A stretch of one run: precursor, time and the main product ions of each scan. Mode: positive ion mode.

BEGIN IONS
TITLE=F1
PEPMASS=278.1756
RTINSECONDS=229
91.0196 46
103.0211 5
105.0374 53
115.0233 13
117.0393 61
118.0425 5
129.0406 21
141.0426 10
153.0440 5
155.0601 44
178.0545 31
179.0622 39
190.0555 6
191.0639 100
192.0691 28
193.0786 17
203.0652 31
204.0724 36
205.0801 57
206.0840 9
207.0965 5
217.0817 10
218.0897 78
219.0939 12
231.0986 6
233.1143 86
234.1175 13
278.1755 39
END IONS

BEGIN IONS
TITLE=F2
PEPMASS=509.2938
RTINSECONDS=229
70.0262 57
86.0608 14
110.0401 10
116.0400 39
120.0505 13
126.0256 5
130.0207 4
136.0478 8
156.0762 21
183.1276 21
206.0354 16
211.1249 10
215.1206 4
217.1134 8
227.0993 8
229.1361 21
245.1002 9
253.1416 7
273.1201 81
274.1245 11
280.1332 4
281.1354 100
282.1390 19
301.1164 17
326.1957 4
331.1142 4
342.1677 5
507.2852 6
END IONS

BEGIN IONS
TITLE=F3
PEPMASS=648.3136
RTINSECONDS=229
70.0269 4
86.0600 2
116.0395 4
120.0516 3
183.1261 4
211.1234 4
215.1190 3
229.1367 16
230.0973 2
230.1392 2
244.1122 10
245.0992 3
251.1208 3
295.1039 12
296.1063 2
323.0984 3
326.1949 2
348.1795 8
438.1713 6
439.1728 2
505.2503 9
506.2486 3
551.2573 21
552.2596 6
620.3102 2
645.3564 7
646.3598 3
648.3130 100
END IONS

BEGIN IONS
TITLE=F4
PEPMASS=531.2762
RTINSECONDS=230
70.0265 24
86.0597 6
110.0393 12
116.0399 17
120.0516 12
138.0260 8
155.0561 16
183.1259 11
215.1190 8
217.1140 7
227.0964 12
229.1366 56
230.1408 9
251.1220 17
255.0970 8
266.1166 10
273.1196 8
280.1297 35
282.0732 9
308.1276 10
310.0708 7
321.1310 13
348.1788 24
388.2117 14
418.1926 8
434.2191 33
435.2236 12
531.2773 100
END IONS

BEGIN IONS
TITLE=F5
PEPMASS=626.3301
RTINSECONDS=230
70.0263 7
86.0608 1
116.0396 10
178.0379 4
183.1268 54
184.1301 7
188.0232 5
206.0358 15
207.0394 2
211.1244 39
212.1276 5
217.0533 1
229.1363 14
230.1393 2
273.1200 100
274.1229 17
275.1265 2
282.1308 3
301.1169 53
302.1204 9
303.1220 1
326.1961 12
327.1989 3
398.1743 14
399.1786 4
541.0084 2
623.0318 17
624.0338 4
END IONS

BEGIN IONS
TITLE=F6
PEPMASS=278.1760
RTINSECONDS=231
84.0445 6
91.0195 49
105.0373 57
115.0236 16
117.0392 64
118.0429 7
129.0402 26
141.0427 11
155.0603 44
156.0624 7
178.0547 31
179.0620 34
190.0572 8
191.0638 100
192.0692 23
193.0784 16
203.0649 34
204.0723 36
205.0806 51
206.0841 9
207.0979 5
217.0820 14
218.0900 70
219.0935 8
231.0979 4
233.1145 72
234.1174 13
278.1759 33
END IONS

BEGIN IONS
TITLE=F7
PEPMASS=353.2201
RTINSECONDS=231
70.0256 3
110.0400 8
120.0509 5
130.9732 4
138.1010 3
167.0360 7
173.0462 3
179.0945 15
183.0302 3
183.1308 3
185.0433 5
197.0522 3
211.0303 10
213.0500 4
224.0857 3
228.0573 3
229.0438 22
235.0849 8
236.1551 4
238.0411 3
238.0806 4
247.1018 21
257.0378 6
275.1003 3
293.1657 3
310.1021 3
351.2028 40
353.2191 100
END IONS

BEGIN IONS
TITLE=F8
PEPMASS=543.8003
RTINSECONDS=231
70.0271 26
116.0400 95
120.0251 10
183.1266 23
207.0929 10
211.1255 23
215.1186 11
229.1361 100
230.1407 16
233.1212 28
245.1114 10
252.0600 15
255.0960 13
261.1194 25
268.0930 16
278.0761 14
280.1306 12
283.0923 10
296.0885 18
308.1251 10
326.1967 11
337.1563 18
358.1797 21
365.1514 11
386.1748 16
473.2712 9
505.2480 16
533.2497 12
END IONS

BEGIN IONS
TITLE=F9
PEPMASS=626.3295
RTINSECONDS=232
70.0265 16
116.0399 13
178.0378 3
183.1269 43
184.1293 3
206.0356 10
211.1244 35
212.1277 4
215.1201 3
229.1366 37
230.0949 11
230.1404 6
245.1104 5
273.1200 67
274.1221 12
282.1294 8
285.0743 4
301.1165 35
302.1210 5
326.1967 11
398.1757 7
478.9884 5
540.0046 5
541.0079 12
559.0172 4
622.0296 6
623.0312 100
624.0338 20
END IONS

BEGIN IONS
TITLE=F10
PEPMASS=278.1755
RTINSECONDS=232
84.0441 9
91.0190 33
105.0371 45
110.0403 11
115.0225 19
117.0392 72
129.0408 21
141.0417 9
153.0446 7
155.0590 36
167.0360 35
178.0544 36
179.0618 33
185.0496 36
190.0565 15
191.0637 100
192.0710 27
193.0782 18
203.0656 30
204.0713 26
205.0803 49
213.0481 9
216.0772 7
217.0826 8
218.0894 82
233.1150 61
234.1171 10
278.1774 35
END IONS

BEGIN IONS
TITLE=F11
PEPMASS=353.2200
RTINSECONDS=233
70.0257 3
84.0084 3
86.0607 1
96.0464 4
105.0357 2
112.0560 2
120.0498 4
123.0246 8
137.0799 3
143.0545 2
146.0343 3
156.0574 1
167.0910 2
179.0945 100
180.0186 2
180.0978 12
193.1131 2
207.0946 4
231.1073 2
235.0893 43
236.0933 4
236.1590 2
238.0431 2
247.1007 9
256.0550 2
351.1339 3
351.2021 12
353.2186 9
END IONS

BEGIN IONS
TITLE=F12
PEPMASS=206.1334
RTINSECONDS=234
77.0013 2
79.0177 10
102.0580 1
103.0218 18
104.0255 1
105.0127 1
105.0373 100
106.0410 7
206.1334 1
END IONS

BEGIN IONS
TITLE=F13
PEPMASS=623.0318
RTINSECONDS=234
183.1266 5
229.1373 10
269.9223 5
289.9292 8
326.1947 4
331.9425 11
351.9513 9
373.9565 4
393.9630 20
395.9591 4
413.9701 13
415.9651 14
455.9825 19
457.9792 6
475.9893 22
477.9851 36
540.0038 98
541.0067 9
558.0146 32
623.0316 100
END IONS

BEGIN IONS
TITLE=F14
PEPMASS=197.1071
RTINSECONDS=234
70.0265 30
72.0420 9
98.0265 39
98.9408 8
100.0420 8
105.0006 5
111.9969 5
124.0824 49
125.0403 6
126.0491 6
130.9713 5
141.1108 9
152.0786 7
153.0414 14
153.1141 4
154.0471 100
155.0510 8
169.1099 23
170.1109 5
197.1076 33
END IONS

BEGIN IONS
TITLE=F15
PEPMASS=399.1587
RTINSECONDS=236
167.0363 11
168.0388 1
181.0528 1
185.0486 30
186.0519 4
195.0342 6
213.0462 21
214.0494 3
248.1014 13
249.1043 3
266.1135 100
267.1168 21
268.1191 2
294.1095 2
END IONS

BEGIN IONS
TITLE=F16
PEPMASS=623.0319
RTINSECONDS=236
125.9619 4
229.1363 7
269.9221 4
287.9327 4
289.9300 7
290.9133 4
291.9241 4
331.9436 11
333.9387 4
351.9499 8
393.9630 20
413.9696 15
415.9658 14
455.9831 19
457.9803 6
475.9891 22
477.9852 36
540.0040 100
541.0079 10
558.0149 30
623.0321 96
END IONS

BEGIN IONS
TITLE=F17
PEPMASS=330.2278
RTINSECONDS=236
67.0137 2
70.0265 16
71.0465 8
81.0344 3
84.0436 2
85.0654 11
95.0516 7
105.0356 5
110.0387 5
113.0401 62
114.0234 14
114.0425 8
115.0554 10
116.0388 5
120.0489 2
133.0372 2
137.1038 4
141.0372 4
146.0348 3
148.0464 2
155.1162 13
156.1225 4
159.0513 100
160.0525 8
172.1443 6
173.0474 2
190.0284 3
298.0818 2
END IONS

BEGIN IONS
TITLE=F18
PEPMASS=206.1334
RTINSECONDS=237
77.0010 1
79.0172 11
103.0216 17
105.0120 1
105.0374 100
106.0418 6
122.0654 1
END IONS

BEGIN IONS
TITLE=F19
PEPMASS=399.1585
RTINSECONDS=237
70.0268 1
167.0364 9
168.0382 1
181.0544 1
185.0484 28
186.0525 4
195.0336 5
213.0460 19
214.0498 3
248.1014 12
249.1022 3
258.0458 3
266.1132 100
267.1165 22
268.1200 2
294.1098 2
325.1288 5
326.1316 1
END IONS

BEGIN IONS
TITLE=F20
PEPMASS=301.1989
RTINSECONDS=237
83.0247 5
84.0085 59
85.0117 4
85.0641 2
88.0402 3
95.0523 7
129.0379 9
130.0210 100
130.9744 3
131.0240 5
147.0496 18
151.1226 2
155.1204 3
156.0167 2
170.0363 3
172.1469 18
185.0491 3
195.0334 4
255.1299 2
END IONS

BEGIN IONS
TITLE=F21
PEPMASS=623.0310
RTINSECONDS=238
70.0268 9
116.0403 13
183.1265 65
184.1300 6
188.0237 12
206.0356 19
211.1244 52
229.1366 14
273.1200 84
274.1225 11
289.9293 7
301.1166 59
302.1190 7
326.1966 17
331.9429 13
351.9497 7
393.9623 18
398.1747 19
413.9700 13
415.9661 13
455.9833 17
457.9795 6
475.9894 24
477.9854 33
540.0043 96
541.0063 9
558.0149 31
623.0320 100
END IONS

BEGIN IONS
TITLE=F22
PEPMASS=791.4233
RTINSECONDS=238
70.0266 5
116.0396 4
120.0511 3
183.1270 24
184.1297 4
211.1244 11
227.0843 2
229.1364 100
230.1397 11
244.1121 8
245.0974 4
258.0464 7
325.1299 66
326.1329 13
326.1957 5
342.2281 3
344.1731 3
353.1257 64
354.1282 12
383.2194 3
439.2859 15
440.2918 5
450.1826 15
451.1873 3
535.2732 4
563.2711 11
564.2764 3
791.4262 5
END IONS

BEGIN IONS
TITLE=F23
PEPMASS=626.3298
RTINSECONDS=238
70.0264 9
86.0600 1
116.0397 14
183.1267 77
184.1298 10
188.0232 17
189.0270 2
205.0518 1
206.0360 24
207.0383 3
211.1242 53
212.1273 7
217.0523 2
229.1365 9
230.1396 1
273.1198 100
274.1230 17
275.1256 2
301.1166 58
302.1191 11
326.1957 15
327.1985 3
398.1745 18
399.1775 5
511.2642 2
541.0062 2
623.0314 15
624.0341 3
END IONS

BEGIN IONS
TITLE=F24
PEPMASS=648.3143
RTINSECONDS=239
70.0264 2
86.0608 1
116.0390 2
120.0507 1
183.1267 3
211.1225 2
229.1355 8
244.1123 4
251.1208 3
261.1444 1
273.1151 1
297.1218 2
325.1174 1
341.1122 2
348.1807 5
349.1800 1
374.1756 2
437.1849 2
438.1691 8
439.1720 2
501.2652 1
505.2502 10
506.2515 2
533.2422 1
551.2578 23
552.2591 7
620.3154 1
648.3116 100
END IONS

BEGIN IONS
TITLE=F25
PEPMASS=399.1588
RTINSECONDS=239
70.0275 7
86.0605 4
110.0406 4
113.0407 3
129.0717 3
167.0361 14
168.0367 3
185.0484 34
186.0545 4
195.0333 9
206.0376 4
213.0462 22
214.0504 4
221.0892 2
229.1355 4
231.1060 4
240.0355 3
248.1020 20
249.1013 4
258.0464 9
266.1132 100
267.1158 23
273.1177 3
294.1094 4
325.1302 21
326.1331 7
353.1294 5
381.1328 6
END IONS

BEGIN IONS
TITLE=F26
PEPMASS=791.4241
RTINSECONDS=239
70.0264 5
116.0401 5
171.0402 4
183.1264 24
184.1303 4
211.1240 17
227.0839 4
229.1362 100
230.0952 5
230.1401 13
244.1122 9
245.0996 6
258.0459 7
279.1184 4
325.1295 64
326.1328 11
326.1961 12
344.1746 5
353.1261 58
354.1306 13
383.2186 4
439.2863 15
440.2907 5
450.1816 16
451.1855 5
535.2726 5
563.2719 11
791.4287 5
END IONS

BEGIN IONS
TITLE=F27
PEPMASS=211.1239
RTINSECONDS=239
70.0264 5
81.0333 1
86.0616 2
98.0267 8
114.0598 6
115.0231 7
138.0994 7
139.0257 2
140.0222 3
142.0381 3
153.0395 1
153.0726 1
154.0477 10
155.0535 1
166.0402 5
166.0984 1
166.9996 1
167.0364 17
168.0436 6
169.0519 100
170.0550 10
183.0314 2
183.1264 5
185.0483 11
192.0461 9
193.0542 93
194.0575 12
211.1238 10
END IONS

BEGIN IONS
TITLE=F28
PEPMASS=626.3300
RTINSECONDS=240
70.0263 10
86.0607 1
116.0400 15
183.1267 75
184.1305 9
188.0233 17
189.0266 2
205.0527 2
206.0359 25
207.0389 2
211.1241 48
212.1276 6
217.0530 2
229.1361 9
273.1200 100
274.1230 16
275.1243 2
301.1167 57
302.1200 10
303.1214 1
326.1962 14
327.1993 3
398.1741 17
399.1781 5
511.2633 1
541.0073 3
623.0315 19
624.0343 4
END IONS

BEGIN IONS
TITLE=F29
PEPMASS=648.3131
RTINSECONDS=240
70.0263 3
116.0408 2
120.0499 2
183.1269 3
211.1232 2
217.1005 5
229.1364 7
230.0964 2
244.1120 6
245.1095 1
251.1206 4
280.1297 2
296.0901 8
297.1209 2
324.0850 16
326.1964 2
348.1796 6
349.1829 2
437.1823 3
438.1689 9
439.1747 2
505.2498 9
506.2542 3
533.2466 2
551.2574 26
552.2610 7
553.2629 2
648.3114 100
END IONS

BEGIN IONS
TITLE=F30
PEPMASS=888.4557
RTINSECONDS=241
70.0261 5
155.0553 8
183.1256 4
211.1246 3
217.1144 2
229.1363 58
230.0957 2
230.1405 7
244.1128 4
245.1070 3
252.1155 3
270.1296 3
286.1623 22
287.1664 3
326.1935 4
328.1745 2
337.2115 5
344.1706 5
359.1501 27
360.1548 5
365.2088 4
383.2206 100
384.2233 23
385.2265 3
473.2693 3
506.2266 6
507.2282 3
627.3447 3
END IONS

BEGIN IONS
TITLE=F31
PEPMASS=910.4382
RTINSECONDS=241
70.0266 1
179.0585 1
183.1257 3
211.1247 3
215.1203 2
227.0856 1
229.1363 10
230.1380 1
244.1130 3
245.1046 1
285.1085 5
326.1961 4
344.1739 2
360.1846 1
383.2198 10
384.2237 2
405.2078 2
440.2469 1
536.2492 1
583.3229 1
627.3464 4
628.3557 2
649.3349 2
797.3511 8
798.3618 3
799.3604 1
907.4489 1
910.4370 100
END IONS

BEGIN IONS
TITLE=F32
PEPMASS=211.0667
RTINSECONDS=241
70.0261 8
72.0056 3
86.0608 5
93.0335 2
98.0265 15
114.0608 11
115.0217 7
122.9926 4
127.0587 3
130.9760 3
134.9940 2
138.0991 16
140.0213 5
142.0385 4
153.0429 3
154.0478 21
166.0403 4
167.0375 15
168.0423 5
169.0515 100
170.0564 8
183.1278 11
185.0477 8
192.0459 5
193.0543 71
194.0588 7
194.0980 2
211.0665 76
END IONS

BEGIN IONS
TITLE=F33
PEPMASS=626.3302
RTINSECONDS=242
70.0268 12
116.0397 15
183.1268 74
184.1297 9
188.0236 15
206.0359 28
207.0389 3
211.1241 47
212.1271 6
229.1368 15
230.1387 3
273.1200 100
274.1231 17
301.1165 57
302.1204 11
326.1956 12
327.1981 3
398.1734 16
399.1758 5
456.9829 2
478.9876 4
540.0061 2
541.0050 9
542.0088 2
559.0168 3
622.0266 4
623.0322 79
624.0347 16
END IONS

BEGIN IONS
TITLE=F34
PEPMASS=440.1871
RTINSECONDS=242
70.0262 2
86.0607 1
102.0206 1
116.0388 2
129.0376 1
130.0215 5
147.0513 1
167.0354 12
185.0482 30
186.0526 4
195.0346 5
212.0609 4
213.0461 22
214.0489 3
224.0628 2
262.1180 4
263.1238 1
266.1141 12
267.1165 2
280.1305 100
281.1339 24
282.0752 2
282.1324 2
296.0910 5
308.1262 8
309.1292 2
310.0681 1
324.1222 2
END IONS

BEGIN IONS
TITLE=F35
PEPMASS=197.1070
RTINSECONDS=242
70.0268 36
72.0421 18
91.0187 7
92.9855 4
98.0262 52
100.0433 10
107.0288 9
108.0366 31
110.0269 5
111.9962 6
116.9550 6
121.0470 8
123.0632 4
124.0829 47
125.0411 5
126.0476 7
130.9724 6
136.9915 5
141.1112 24
148.9830 5
153.0395 20
154.0476 100
155.0501 10
169.1084 28
180.0798 8
181.0525 5
195.0916 5
197.1048 45
END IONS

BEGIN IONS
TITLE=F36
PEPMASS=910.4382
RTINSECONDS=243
70.0257 10
86.0602 9
116.0397 9
183.1281 16
199.0878 8
211.1235 18
215.1179 13
227.0827 15
229.1369 72
230.0963 12
230.1377 7
244.1129 31
245.0996 20
263.1220 6
280.1300 6
308.1261 7
326.1967 26
327.1951 6
344.1725 27
345.1801 8
360.1847 17
383.2225 10
473.2703 8
579.2781 20
580.2841 8
583.3212 11
797.3573 11
910.4384 100
END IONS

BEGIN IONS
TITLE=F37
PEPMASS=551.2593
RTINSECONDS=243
70.0266 1
130.0208 1
147.0493 5
167.0370 2
185.0487 7
195.0334 2
213.0461 8
214.0478 1
229.1354 1
244.1122 11
245.1140 2
264.0975 9
265.1021 1
280.1301 100
281.1333 22
282.1353 2
292.0950 4
308.1267 30
309.1302 8
310.1320 1
326.1947 1
549.3712 2
END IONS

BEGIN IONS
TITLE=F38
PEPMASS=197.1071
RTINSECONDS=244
70.0267 56
72.0431 8
91.0183 5
95.0152 6
98.0258 49
98.9422 8
100.0427 13
107.0292 6
108.0371 28
121.0456 6
124.0823 69
127.0573 5
137.0428 11
140.0206 5
141.1109 20
148.9857 5
149.0790 6
152.0798 8
153.0385 26
154.0482 100
155.0466 9
169.1106 43
181.0542 5
195.0904 6
197.1082 64
END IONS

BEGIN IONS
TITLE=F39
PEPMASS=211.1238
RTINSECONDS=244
70.0264 54
72.0426 7
86.0611 30
98.0270 55
111.9969 7
114.0588 24
115.0223 8
123.0624 7
130.9729 8
138.1003 57
139.0308 7
140.0193 10
150.0428 9
153.0399 14
154.0474 76
155.0535 13
155.1277 15
167.0346 18
168.0440 12
169.0517 100
170.0563 9
183.1259 32
185.0476 17
192.0451 11
193.0554 92
194.0601 9
194.0947 8
211.1238 64
END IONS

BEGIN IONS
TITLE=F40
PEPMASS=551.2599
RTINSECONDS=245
70.0264 1
130.0207 2
147.0500 5
167.0358 2
185.0489 7
195.0334 2
213.0464 9
214.0502 1
224.0643 1
227.0839 1
229.1378 2
244.1117 11
245.1145 2
262.1197 1
264.0983 5
280.1302 100
281.1334 21
282.1358 2
292.0948 3
308.1266 28
309.1308 8
326.1955 1
549.3734 2
END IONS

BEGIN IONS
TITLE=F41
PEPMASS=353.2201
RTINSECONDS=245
70.0264 2
110.0396 2
119.0557 2
120.0489 3
123.0137 2
129.0742 2
130.9730 2
140.0066 2
141.0750 2
144.0160 2
159.0506 2
172.0513 2
175.0946 2
181.0573 2
193.0756 6
203.0871 4
207.0929 3
208.0908 4
209.1022 2
235.1490 3
245.0638 2
254.0996 7
259.1551 5
291.0732 5
335.2092 14
336.2127 4
351.2032 23
353.2201 100
END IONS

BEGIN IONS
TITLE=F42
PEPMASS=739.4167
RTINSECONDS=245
70.0266 7
116.0405 3
183.1264 19
184.1297 3
206.0352 3
211.1250 12
227.0852 2
229.1363 100
230.1397 12
236.1225 3
244.1122 3
245.1048 3
273.1201 62
274.1222 10
301.1174 68
302.1207 13
326.1967 2
342.2267 2
353.2217 4
360.1820 2
398.1753 28
399.1772 8
407.1974 20
408.2016 5
439.2862 10
440.2868 3
511.2618 3
644.0107 4
END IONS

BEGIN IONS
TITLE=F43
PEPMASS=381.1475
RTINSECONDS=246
70.0264 8
77.0007 3
105.0009 100
106.0049 14
110.0389 6
111.0127 4
116.0392 3
120.0517 3
130.0202 4
146.0091 12
153.0286 4
163.0362 4
169.0508 3
181.0243 3
185.0474 5
186.0809 4
191.0854 6
209.0967 37
212.0626 3
213.0453 5
231.1064 20
232.1122 4
237.0942 12
267.0717 3
280.1303 8
304.1063 17
379.2014 4
381.1466 25
END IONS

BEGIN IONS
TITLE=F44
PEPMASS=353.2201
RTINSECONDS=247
70.0262 6
91.0201 2
110.0384 2
112.0536 3
113.0395 2
114.0712 2
116.0396 10
120.0498 2
130.0689 2
130.9728 4
158.0684 8
175.0961 9
188.0593 2
203.0859 4
208.0917 4
211.0296 3
213.0520 2
254.1034 3
254.2338 2
259.1535 3
292.0934 3
298.2249 4
310.1070 4
335.2062 14
336.2094 2
340.2541 2
351.2040 16
353.2199 100
END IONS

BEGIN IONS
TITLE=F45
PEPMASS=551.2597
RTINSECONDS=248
70.0265 7
116.0390 5
120.0493 7
136.0481 5
141.9987 14
147.0508 6
183.1286 8
185.0483 6
211.1227 5
213.0461 9
215.1192 4
227.0816 4
229.1364 21
230.0974 10
244.1136 14
245.0945 6
264.0968 5
266.1129 6
280.1303 100
281.1334 21
308.1277 29
309.1283 6
323.1461 5
326.1965 15
436.2403 12
548.3655 8
549.3259 19
549.3725 45
END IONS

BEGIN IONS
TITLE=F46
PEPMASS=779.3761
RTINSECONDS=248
70.0270 2
116.0402 1
167.0372 1
183.1268 1
198.1031 2
211.1232 2
215.1206 1
226.1003 12
227.1038 2
229.1366 4
230.0941 1
244.1098 2
245.1046 1
280.1299 71
281.1332 12
282.1386 2
308.1269 100
309.1303 20
310.1352 2
326.1954 1
355.1519 4
356.1523 1
357.1663 2
375.1766 1
455.2079 2
472.2352 15
473.2386 4
END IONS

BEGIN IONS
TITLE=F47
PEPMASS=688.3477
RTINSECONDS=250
70.0267 4
116.0397 7
183.1268 38
184.1287 4
211.1245 35
212.1272 4
215.1208 1
222.0457 1
229.1370 9
230.0971 1
230.1393 1
240.0593 3
244.1143 1
250.0457 2
268.0559 11
269.0615 2
326.1964 16
327.1972 3
335.1394 100
336.1425 20
337.1454 3
338.1495 1
340.1667 1
363.1360 41
364.1385 11
365.1435 2
460.1927 8
461.1950 4
END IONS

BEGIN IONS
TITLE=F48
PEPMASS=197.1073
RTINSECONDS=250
70.0260 33
72.0418 23
98.0264 47
98.9430 7
100.0435 14
124.0823 39
124.9894 6
125.0426 6
126.0499 8
136.0832 5
137.0429 7
141.1103 20
153.0387 13
154.0484 100
155.0531 13
169.1091 24
180.0770 7
197.1070 41
END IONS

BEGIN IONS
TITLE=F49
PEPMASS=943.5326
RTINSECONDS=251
84.9930 6
129.0251 11
140.9906 24
147.0382 14
159.0040 10
163.0354 7
163.1231 9
177.1413 7
189.1415 7
191.1579 6
201.1429 6
203.1591 24
207.1539 7
215.1604 7
217.1763 13
219.1566 7
221.1719 8
229.1371 9
233.1715 9
247.1899 9
383.3220 7
405.3438 17
423.3558 100
424.3592 29
425.3630 7
441.3668 96
442.3709 27
599.3930 14
END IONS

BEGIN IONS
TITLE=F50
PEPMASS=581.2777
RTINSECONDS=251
70.0266 14
116.0401 11
215.1184 29
229.1194 10
285.2285 35
324.1215 10
324.1962 35
395.6849 26
396.1830 13
410.1821 13
418.6900 11
433.1847 18
437.2664 13
458.7094 10
467.2179 25
467.7207 14
482.7212 11
508.7372 31
509.2399 20
522.7363 10
523.2329 16
523.7349 14
531.7406 100
532.2433 61
532.7458 27
566.3317 22
579.3502 20
581.2779 98
END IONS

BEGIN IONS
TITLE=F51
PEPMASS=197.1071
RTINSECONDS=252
70.0265 34
72.0423 11
91.0189 5
92.9843 4
98.0253 45
98.9688 5
100.0419 9
111.9938 4
124.0818 44
125.0879 5
126.0493 8
130.9735 5
136.9894 7
137.0424 4
141.1111 11
143.0473 4
152.0846 4
153.0408 14
154.0470 100
155.0496 10
169.1091 30
180.0808 4
195.0917 4
197.1067 47
END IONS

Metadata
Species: Staphylococcus sp.
Instrument: impact HD
Sample: extract: SPE HLB, 100% MeOH elution; medium: TSB; material: culture extract of skin isolate; setting: human skin isolate
Data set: Human Skin Microbiome Isolates
Accession: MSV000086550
